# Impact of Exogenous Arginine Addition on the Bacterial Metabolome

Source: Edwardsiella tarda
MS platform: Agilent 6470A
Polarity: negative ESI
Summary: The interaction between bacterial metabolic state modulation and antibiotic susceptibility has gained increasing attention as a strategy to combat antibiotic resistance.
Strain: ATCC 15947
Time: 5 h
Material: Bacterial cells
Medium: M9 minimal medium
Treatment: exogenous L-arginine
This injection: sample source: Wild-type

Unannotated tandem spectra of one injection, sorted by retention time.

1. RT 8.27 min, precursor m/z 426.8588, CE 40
78.958 6.8
227.201 77.1
228.205 70.2
229.207 100.0
230.210 4.4

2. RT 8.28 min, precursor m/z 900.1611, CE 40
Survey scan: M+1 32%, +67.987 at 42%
78.958 8.2
112.984 91.2
180.972 13.0
224.821 11.9
226.042 8.9
227.201 100.0
248.961 23.6
313.859 8.8
424.252 13.4
428.762 9.3
492.238 32.5
628.221 9.8
770.101 9.9
887.626 11.5

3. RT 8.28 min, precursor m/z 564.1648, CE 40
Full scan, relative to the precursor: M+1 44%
78.958 3.4
97.896 3.1
116.927 100.0
227.200 3.8
257.823 2.9
322.146 3.2
450.322 2.9

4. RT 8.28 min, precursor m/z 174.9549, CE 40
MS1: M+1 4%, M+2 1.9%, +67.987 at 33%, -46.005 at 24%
118.965 33.0
146.960 100.0
160.976 6.3
174.955 14.2

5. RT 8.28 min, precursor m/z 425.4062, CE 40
78.958 4.3
214.048 2.0
227.201 41.7
228.205 100.0
229.207 3.8

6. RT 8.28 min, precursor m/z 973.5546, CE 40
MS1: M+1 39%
78.958 74.5
145.165 7.7
152.995 100.0
218.069 43.0
218.097 37.7
227.201 25.8
255.233 23.4
288.079 8.5
306.991 7.5
520.273 17.2
548.304 11.1
757.863 8.2
973.560 32.3

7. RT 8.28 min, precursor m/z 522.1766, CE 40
61.933 22.4
78.958 100.0
112.984 54.3
130.144 21.1
152.995 55.8
158.872 26.7
194.900 29.8
227.202 71.8
245.007 22.0
366.248 23.3
424.250 30.3
522.173 89.6

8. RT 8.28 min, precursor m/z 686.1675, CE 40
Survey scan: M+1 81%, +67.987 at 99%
102.956 49.9
214.896 14.8
224.832 21.1
227.201 100.0
270.266 18.0
361.331 16.8
482.208 41.8
682.985 19.7

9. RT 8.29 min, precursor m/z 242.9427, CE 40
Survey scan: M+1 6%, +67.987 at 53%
59.013 50.4
118.965 16.2
146.960 77.8
160.976 3.1
174.955 100.0
202.993 2.6
223.001 2.1

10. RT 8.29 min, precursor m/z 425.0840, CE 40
78.958 5.1
214.048 2.8
227.201 100.0
228.205 65.9

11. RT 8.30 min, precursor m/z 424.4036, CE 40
78.958 3.3
227.201 100.0
228.205 4.3

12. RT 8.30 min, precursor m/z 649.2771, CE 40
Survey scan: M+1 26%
78.958 100.0
86.028 9.3
96.968 10.9
152.995 73.3
171.006 50.1
218.175 53.2
218.202 50.4
483.003 11.2
579.112 11.7
649.279 33.9
